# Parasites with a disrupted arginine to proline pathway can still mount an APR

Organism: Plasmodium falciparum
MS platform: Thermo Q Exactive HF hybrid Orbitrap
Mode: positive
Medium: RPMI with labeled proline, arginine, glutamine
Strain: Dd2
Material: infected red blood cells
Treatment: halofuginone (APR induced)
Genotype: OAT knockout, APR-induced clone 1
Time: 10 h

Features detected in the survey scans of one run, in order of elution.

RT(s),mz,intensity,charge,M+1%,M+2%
34,202.236,1.2e6,-,-,-
34,130.159,5.0e5,-,-,-
34,100.112,2.7e6,-,-,-
34,118.123,1.7e6,-,-,-
34,202.236,1.2e6,-,-,-
35,169.170,1.4e6,-,-,-
35,146.154,9.1e5,-,-,-
36,324.076,4.3e5,-,-,-
36,143.154,3.9e5,-,-,-
36,129.147,3.4e5,-,-,-
37,202.236,1.1e6,1,7,-
37,145.170,1.9e6,-,-,-
38,75.100,2.4e6,-,-,-
38,186.222,1.7e6,-,-,-
39,141.000,3.5e5,-,-,-
39,173.201,1.2e6,-,-,-
40,158.027,1.1e6,-,-,-
40,128.143,2.5e6,-,-,-
40,141.000,3.7e5,-,-,-
41,195.088,1.1e6,-,-,-
41,125.090,4.2e5,-,-,-
42,100.076,2.6e6,-,-,-
42,100.112,2.0e6,-,-,-
42,75.100,2.1e6,-,-,-
43,118.123,1.6e6,-,-,-
43,186.222,1.5e6,-,-,-
44,145.170,1.6e6,-,-,-
44,195.088,1.0e6,-,-,-
45,250.987,5.1e5,-,-,-
45,118.123,1.4e6,-,-,-
45,195.088,1.1e6,-,-,-
47,100.076,2.5e6,-,-,-
48,128.143,2.2e6,-,-,-
48,100.112,1.7e6,-,-,-
48,145.170,1.5e6,-,-,-
48,130.159,3.9e5,-,-,-
49,169.170,6.3e5,-,-,-
49,250.987,5.3e5,-,-,-
49,158.027,8.5e5,-,-,-
50,186.222,1.2e6,-,-,-
50,195.088,1.2e6,-,-,-
50,118.065,4.1e5,-,-,-
51,158.027,9.4e5,-,-,-
51,141.000,3.5e5,-,-,-
52,100.112,1.5e6,-,-,-
52,145.170,1.1e6,-,-,-
53,103.131,2.6e6,-,-,-
53,169.170,6.8e5,-,-,-
54,128.143,1.9e6,-,-,-
54,118.065,3.9e5,-,-,-
54,145.170,1.2e6,-,-,-
54,186.222,1.1e6,-,-,-
55,195.088,1.4e6,-,-,-
55,125.090,7.3e5,1,4,-
56,195.088,1.3e6,-,-,-
56,158.027,9.1e5,-,-,-
57,118.123,9.3e5,-,-,-
58,195.088,1.4e6,-,-,-
58,186.222,1.1e6,-,-,-
58,173.201,6.1e5,-,-,-
58,146.154,4.4e5,-,-,-
58,197.173,3.4e5,-,-,-
58,125.090,8.1e5,1,4,-
58,158.027,7.5e5,-,-,-
59,100.076,2.5e6,-,-,-
59,195.088,1.5e6,-,-,-
59,100.112,1.3e6,-,-,-
59,169.170,5.5e5,-,-,-
60,128.143,1.6e6,-,-,-
60,145.170,1.0e6,-,-,-
60,169.170,5.3e5,-,-,-
60,118.065,4.1e5,-,-,-
60,196.170,2.6e6,-,-,-
60,103.131,2.0e6,-,-,-
61,125.090,7.9e5,-,-,-
61,100.076,2.6e6,-,-,-
61,158.027,7.6e5,-,-,-
61,145.170,9.5e5,-,-,-
62,186.222,1.1e6,-,-,-
62,118.123,8.4e5,-,-,-
62,195.088,1.5e6,-,-,-
62,100.112,1.2e6,-,-,-
62,186.222,1.0e6,-,-,-
63,118.065,3.7e5,-,-,-
64,158.027,8.5e5,-,-,-
64,186.222,1.0e6,-,-,-
64,171.185,1.9e6,-,-,-
64,100.112,1.1e6,-,-,-
64,145.170,9.5e5,-,-,-
65,196.170,2.6e6,-,-,-
66,125.091,8.5e5,-,-,-
67,158.027,9.4e5,-,-,-
67,141.000,3.5e5,-,-,-
67,100.076,2.5e6,-,-,-
67,118.065,4.3e5,-,-,-
67,171.185,2.0e6,-,-,-
67,324.076,5.3e5,-,-,-
68,100.076,2.7e6,-,-,-
68,145.170,8.4e5,-,-,-
68,173.201,4.7e5,-,-,-
69,196.170,2.7e6,-,-,-
69,100.076,2.7e6,-,-,-
69,250.987,2.1e6,1,2,-
69,100.112,1.1e6,-,-,-
69,186.222,1.0e6,-,-,-
69,118.123,6.7e5,-,-,-
69,272.969,6.7e5,-,-,-
69,269.034,6.5e5,-,-,-
69,341.103,5.9e5,1,8,-
70,153.077,4.3e5,-,-,-
71,100.076,2.7e6,-,-,-
71,75.100,8.5e5,-,-,-
71,118.065,3.7e5,-,-,-
71,128.143,1.6e6,-,-,-
71,118.123,5.9e5,-,-,-
71,171.185,1.9e6,-,-,-
71,186.222,1.0e6,-,-,-
71,118.065,3.8e5,-,-,-
72,195.088,1.7e6,-,-,-
72,355.063,1.3e6,1,20,-
73,100.076,2.8e6,-,-,-
73,75.100,8.1e5,-,-,-
73,169.170,4.4e5,-,-,-
74,100.112,8.8e5,-,-,-
74,158.027,7.6e5,-,-,-
74,75.100,6.9e5,1,3,-
74,118.065,3.7e5,-,-,-
75,146.154,3.4e5,-,-,-
76,103.131,1.2e6,-,-,-
76,118.123,4.7e5,-,-,-
77,103.131,1.1e6,-,-,-
77,186.222,1.1e6,-,-,-
77,357.277,4.2e5,1,17,6
77,158.027,7.6e5,-,-,-
77,145.170,5.0e5,-,-,-
78,118.065,3.8e5,-,-,-
79,141.000,3.4e5,-,-,-
79,100.076,2.8e6,-,-,-
80,145.170,4.9e5,-,-,-
80,197.173,3.9e5,-,-,-
80,146.154,3.4e5,-,-,-
80,158.027,8.7e5,-,-,-
81,100.112,7.1e5,-,-,-
81,118.065,4.0e5,-,-,-
82,158.027,9.1e5,-,-,-
82,196.170,2.7e6,-,-,-
82,201.233,2.9e6,-,-,-
83,153.077,5.8e5,-,-,-
84,100.076,2.7e6,1,6,-
84,265.003,2.0e6,1,4,-
84,100.076,2.8e6,1,6,-
84,186.222,1.1e6,-,-,-
85,118.065,3.9e5,-,-,-
86,100.112,5.4e5,-,-,-
86,100.076,2.7e6,-,-,-
86,197.173,3.9e5,-,-,-
88,158.027,8.1e5,-,-,-
88,195.088,2.1e6,-,-,-
88,128.143,8.8e5,-,-,-
88,196.170,3.1e6,1,13,1
89,100.076,3.0e6,1,6,-
89,186.222,1.1e6,-,-,-
89,153.077,6.2e5,1,7,-
89,199.189,5.0e5,1,6,-
89,194.154,3.4e5,-,-,-
89,171.185,1.0e6,-,-,-
89,118.065,4.1e5,-,-,-
90,265.003,5.3e5,-,-,-
91,158.027,8.8e5,-,-,-
91,186.222,1.0e6,-,-,-
91,171.185,8.8e5,-,-,-
91,199.189,5.2e5,-,-,-
92,100.076,3.1e6,-,-,-
92,195.088,2.2e6,-,-,-
92,250.987,1.3e6,-,-,-
92,153.077,6.2e5,-,-,-
92,197.173,4.0e5,1,7,-
92,118.065,4.1e5,-,-,-
92,194.154,3.5e5,-,-,-
92,223.988,3.4e5,-,-,-
92,100.076,3.0e6,-,-,-
93,201.233,1.8e6,-,-,-
93,186.222,1.1e6,-,-,-
93,128.143,6.9e5,-,-,-
93,197.173,4.0e5,1,6,-
94,216.085,6.0e5,-,-,-
94,118.065,3.9e5,-,-,-
94,141.000,3.4e5,-,-,-
94,158.027,8.5e5,-,-,-
95,100.076,2.7e6,-,-,-
95,125.090,1.5e6,-,-,-
95,186.222,9.5e5,-,-,-
97,74.096,2.7e6,-,-,-
97,128.143,5.5e5,-,-,-
97,197.173,3.5e5,-,-,-
98,196.170,2.7e6,-,-,-
98,100.076,2.4e6,-,-,-
98,158.027,7.5e5,-,-,-
99,758.220,3.4e5,1,61,45
100,684.201,6.4e5,1,65,40
